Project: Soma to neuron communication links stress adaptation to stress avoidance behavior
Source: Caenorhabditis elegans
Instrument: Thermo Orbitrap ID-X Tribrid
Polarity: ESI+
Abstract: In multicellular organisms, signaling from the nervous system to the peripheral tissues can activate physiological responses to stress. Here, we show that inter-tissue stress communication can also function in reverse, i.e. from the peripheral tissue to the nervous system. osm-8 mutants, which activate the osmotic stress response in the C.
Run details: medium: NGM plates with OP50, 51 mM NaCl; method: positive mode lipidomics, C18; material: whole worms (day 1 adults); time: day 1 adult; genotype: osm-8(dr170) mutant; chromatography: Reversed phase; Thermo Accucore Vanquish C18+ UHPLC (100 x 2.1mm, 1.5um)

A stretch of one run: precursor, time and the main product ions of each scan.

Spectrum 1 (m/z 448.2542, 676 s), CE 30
HIGH [>50%] | 88.1120
MID [15-50%] | 211.9465,212.9355,293.9860,311.8335,407.8387

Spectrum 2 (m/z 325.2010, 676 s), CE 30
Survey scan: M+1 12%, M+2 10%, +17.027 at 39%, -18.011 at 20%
HIGH [>50%] | 53.8158,67.8035,159.3276,166.7413,221.2858

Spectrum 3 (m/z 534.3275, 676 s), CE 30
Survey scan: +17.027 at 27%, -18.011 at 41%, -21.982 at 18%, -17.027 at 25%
HIGH [>50%] | 59.0603,88.1118,186.0180,428.1969

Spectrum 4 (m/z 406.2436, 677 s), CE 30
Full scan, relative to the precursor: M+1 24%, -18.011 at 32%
HIGH [>50%] | 52.0155,140.8688,263.7265,314.7034

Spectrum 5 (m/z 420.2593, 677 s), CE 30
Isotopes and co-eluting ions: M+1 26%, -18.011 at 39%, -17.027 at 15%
HIGH [>50%] | 55.2462,70.2107,83.6125,411.4412

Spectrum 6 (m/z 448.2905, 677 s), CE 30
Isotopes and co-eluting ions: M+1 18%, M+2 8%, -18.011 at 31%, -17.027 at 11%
HIGH [>50%] | 88.1120
MID [15-50%] | 69.9218,82.0092,102.1274,358.2226,389.0724,398.3599

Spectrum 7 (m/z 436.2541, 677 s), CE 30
HIGH [>50%] | 149.0231
MID [15-50%] | 94.7247,100.1480,140.3121,151.8945

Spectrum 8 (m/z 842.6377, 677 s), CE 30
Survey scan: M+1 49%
HIGH [>50%] | 184.0731
LOW [<15%] | 146.9814,659.5004,660.5048,783.4959,784.5853

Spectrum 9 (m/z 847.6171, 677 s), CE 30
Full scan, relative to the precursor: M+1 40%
HIGH [>50%] | 603.5388
MID [15-50%] | 217.8307,370.0938,837.1702

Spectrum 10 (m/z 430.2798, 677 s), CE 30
HIGH [>50%] | 59.0606,59.3358,88.1122
MID [15-50%] | 71.4439,137.3697

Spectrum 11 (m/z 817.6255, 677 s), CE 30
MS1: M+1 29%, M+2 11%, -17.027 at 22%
HIGH [>50%] | 146.9816,184.0733,635.4995
MID [15-50%] | 86.0963,759.4996
LOW [<15%] | 122.9487,185.0765,215.8409,484.0176,613.5234,751.8488

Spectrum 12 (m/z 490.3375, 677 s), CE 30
HIGH [>50%] | 88.1120,127.8640,187.1165,200.9396,481.2017
MID [15-50%] | 97.0645

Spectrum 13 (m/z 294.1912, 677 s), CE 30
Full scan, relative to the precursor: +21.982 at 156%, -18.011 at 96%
HIGH [>50%] | 50.9465,65.6820,97.8324,103.6697,115.0115,185.4622,191.7362,250.8518,253.3832

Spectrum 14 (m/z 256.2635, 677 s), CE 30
HIGH [>50%] | 256.2635
MID [15-50%] | 79.6300,210.7082
LOW [<15%] | 61.8426,61.9590,65.9587,124.5401,130.1946

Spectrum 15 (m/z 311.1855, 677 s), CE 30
HIGH [>50%] | 51.3496,58.4596,58.6735

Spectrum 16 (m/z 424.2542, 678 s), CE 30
HIGH [>50%] | 74.5314,133.0855,148.7025,150.4736

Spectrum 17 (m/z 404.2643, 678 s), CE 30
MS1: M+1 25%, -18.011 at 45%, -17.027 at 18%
HIGH [>50%] | 88.1121
MID [15-50%] | 54.4832,66.2589,72.9238,94.4713,104.5663,110.3189,121.1003

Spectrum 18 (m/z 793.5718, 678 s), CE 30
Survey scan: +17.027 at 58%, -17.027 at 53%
HIGH [>50%] | 146.9823,184.0729,577.5266,623.4997
MID [15-50%] | 152.0636,166.8789,610.4899

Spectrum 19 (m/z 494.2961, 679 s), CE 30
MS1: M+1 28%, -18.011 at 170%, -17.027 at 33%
HIGH [>50%] | 72.1571,128.4486,214.7487

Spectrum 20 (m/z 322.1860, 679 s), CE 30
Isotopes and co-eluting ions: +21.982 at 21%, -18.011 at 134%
HIGH [>50%] | 55.7088,89.5860,110.3302,129.3246

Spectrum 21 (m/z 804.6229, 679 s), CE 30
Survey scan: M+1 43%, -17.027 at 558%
HIGH [>50%] | 184.0732
LOW [<15%] | 170.0343,261.2561,303.1434,464.0655,583.4318,746.5762,773.2848

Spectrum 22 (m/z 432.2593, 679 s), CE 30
HIGH [>50%] | 88.1120
MID [15-50%] | 55.0873,142.2453

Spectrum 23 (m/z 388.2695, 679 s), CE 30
HIGH [>50%] | 88.1121
MID [15-50%] | 50.8781,59.6996,65.7464,205.3462

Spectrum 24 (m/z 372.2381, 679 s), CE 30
HIGH [>50%] | 88.1121
MID [15-50%] | 97.8671,98.0356,157.8791

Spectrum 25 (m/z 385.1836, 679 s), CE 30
HIGH [>50%] | 97.0646,109.0646,155.8154,242.9681

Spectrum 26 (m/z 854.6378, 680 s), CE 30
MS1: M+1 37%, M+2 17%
HIGH [>50%] | 184.0734
LOW [<15%] | 115.0777,119.0018,389.3909,796.5880

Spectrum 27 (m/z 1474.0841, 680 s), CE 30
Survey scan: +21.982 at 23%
HIGH [>50%] | 184.0732
LOW [<15%] | 784.5856,938.8160,1289.1755

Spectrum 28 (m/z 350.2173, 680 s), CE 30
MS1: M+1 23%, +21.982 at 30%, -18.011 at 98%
HIGH [>50%] | 74.6915,78.9669,132.7439,247.4109,317.4562

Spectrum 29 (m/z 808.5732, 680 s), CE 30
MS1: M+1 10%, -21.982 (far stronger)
HIGH [>50%] | 146.9816,184.0732
MID [15-50%] | 625.5082,749.5012,808.5751
LOW [<15%] | 86.0963,87.1002,147.9856,148.9864,184.0518,334.7260,363.0661,466.2413,478.2775,601.5275,602.5211,603.5256,623.5102,624.5059,748.4982

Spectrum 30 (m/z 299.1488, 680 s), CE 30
HIGH [>50%] | 102.3107,135.8237,143.5656,243.7249

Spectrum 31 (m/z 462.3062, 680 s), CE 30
HIGH [>50%] | 83.7689,88.1120,91.4833,97.0647,99.2768,232.5975,426.2506

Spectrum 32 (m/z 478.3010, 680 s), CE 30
HIGH [>50%] | 88.1121
MID [15-50%] | 51.0654,177.2097,399.3838

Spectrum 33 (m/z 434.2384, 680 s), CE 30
HIGH [>50%] | 88.1118,90.5003
MID [15-50%] | 76.6345,94.7365,134.4566,169.0872,176.9249

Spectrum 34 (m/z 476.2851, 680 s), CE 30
HIGH [>50%] | 67.9413,112.0954,212.0033,418.1360

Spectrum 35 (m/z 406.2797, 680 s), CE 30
HIGH [>50%] | 52.9740,88.1123,125.8685,248.1938

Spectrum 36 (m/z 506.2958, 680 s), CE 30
HIGH [>50%] | 58.0956,88.1118
MID [15-50%] | 80.6253,105.5720,133.9282,281.9121

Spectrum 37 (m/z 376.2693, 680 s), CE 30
HIGH [>50%] | 88.1120,95.0099,99.0441,113.0599,254.8101,326.8228,365.6971

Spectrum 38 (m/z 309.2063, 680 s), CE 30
HIGH [>50%] | 57.2926,85.5351,87.2731,98.6565,104.1996,118.8142,129.8815,215.6742

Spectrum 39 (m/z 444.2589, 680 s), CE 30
HIGH [>50%] | 53.8955,55.5827,222.7993

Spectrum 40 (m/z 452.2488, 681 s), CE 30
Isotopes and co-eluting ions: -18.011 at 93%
HIGH [>50%] | 116.8685,133.0856,225.2498,239.1495,368.4003,398.2719

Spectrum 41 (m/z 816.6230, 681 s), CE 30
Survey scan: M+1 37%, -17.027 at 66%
HIGH [>50%] | 184.0737
LOW [<15%] | 384.4205,475.3018,653.9118

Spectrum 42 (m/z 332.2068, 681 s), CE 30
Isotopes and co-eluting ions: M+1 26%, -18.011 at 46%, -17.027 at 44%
HIGH [>50%] | 52.9065,58.9178,67.8865,74.9135,82.9496,95.9513,108.9297,122.9487,127.8401,130.8674,156.0156,160.8182,167.9267,173.9917,177.1447,185.1806,186.1929,207.9939,255.8944,259.1523,324.0482,329.0781

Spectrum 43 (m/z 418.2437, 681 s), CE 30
HIGH [>50%] | 54.6873,66.3934,129.1749

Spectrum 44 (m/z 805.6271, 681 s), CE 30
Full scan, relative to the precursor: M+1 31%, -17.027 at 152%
HIGH [>50%] | 146.9817,623.5009
MID [15-50%] | 86.0963,184.0733,601.5184,747.4899
LOW [<15%] | 95.0856,109.1016,185.0775,422.1830,465.2379,467.2566,623.3702

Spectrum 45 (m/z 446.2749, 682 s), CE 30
HIGH [>50%] | 78.3158,88.1123
MID [15-50%] | 111.9929,113.6531,140.2646,191.4077

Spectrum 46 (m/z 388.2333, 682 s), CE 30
HIGH [>50%] | 88.1120
MID [15-50%] | 191.3924,303.6635

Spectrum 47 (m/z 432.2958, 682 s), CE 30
HIGH [>50%] | 88.1120
MID [15-50%] | 90.0595,106.8945,428.8102

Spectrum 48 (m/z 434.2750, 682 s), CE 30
HIGH [>50%] | 88.1119,172.0116,314.0518,317.1758
MID [15-50%] | 261.8246

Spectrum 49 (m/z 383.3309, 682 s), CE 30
HIGH [>50%] | 383.3297
MID [15-50%] | 68.8839,84.8937,95.0859

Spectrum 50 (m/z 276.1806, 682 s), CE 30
HIGH [>50%] | 89.9942,115.3356,160.9964

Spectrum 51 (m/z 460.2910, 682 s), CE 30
HIGH [>50%] | 159.0651,383.3151
MID [15-50%] | 60.9310,88.1119,112.0285,115.0801,438.0217

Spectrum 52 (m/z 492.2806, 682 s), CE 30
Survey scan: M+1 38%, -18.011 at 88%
HIGH [>50%] | 88.1116,102.1275,147.0090,194.1375,230.0004

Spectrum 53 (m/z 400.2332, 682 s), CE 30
HIGH [>50%] | 88.1118
MID [15-50%] | 104.9922,125.1697,250.2839

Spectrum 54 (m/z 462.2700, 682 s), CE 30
HIGH [>50%] | 88.1120,133.8668,243.2413,447.7666,451.7408

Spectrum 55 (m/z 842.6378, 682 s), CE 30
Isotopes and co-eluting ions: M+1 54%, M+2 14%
HIGH [>50%] | 184.0732
LOW [<15%] | 784.5842

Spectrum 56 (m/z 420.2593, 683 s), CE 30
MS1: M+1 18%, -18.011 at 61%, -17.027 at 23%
HIGH [>50%] | 79.7337,92.2507,273.0345,274.8650,387.5262

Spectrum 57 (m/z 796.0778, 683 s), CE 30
HIGH [>50%] | 184.0734
LOW [<15%] | 86.0963

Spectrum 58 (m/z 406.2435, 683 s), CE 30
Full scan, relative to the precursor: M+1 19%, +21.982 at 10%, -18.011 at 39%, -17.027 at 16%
HIGH [>50%] | 72.6765,88.1119,320.3408

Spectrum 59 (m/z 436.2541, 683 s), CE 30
HIGH [>50%] | 149.0231
MID [15-50%] | 71.0857,75.9871,76.0290,98.0559,218.0852,278.2536,284.8729,343.3037,374.1794

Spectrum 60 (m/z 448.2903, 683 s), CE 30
HIGH [>50%] | 88.1117
MID [15-50%] | 81.0966,229.1059,367.4062

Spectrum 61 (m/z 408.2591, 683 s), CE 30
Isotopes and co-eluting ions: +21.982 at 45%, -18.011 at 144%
HIGH [>50%] | 51.1897,69.2954,280.5230,354.8779

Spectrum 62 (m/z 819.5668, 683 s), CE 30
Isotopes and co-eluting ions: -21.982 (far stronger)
HIGH [>50%] | 184.0731
MID [15-50%] | 86.0965,146.9818,636.5033
LOW [<15%] | 99.9655,277.7205,399.3161,496.1290,614.5218,635.5009,760.4966,819.5650

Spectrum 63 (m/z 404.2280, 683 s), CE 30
HIGH [>50%] | 54.2266,88.1121,98.7691,109.3705,226.4773,318.6818
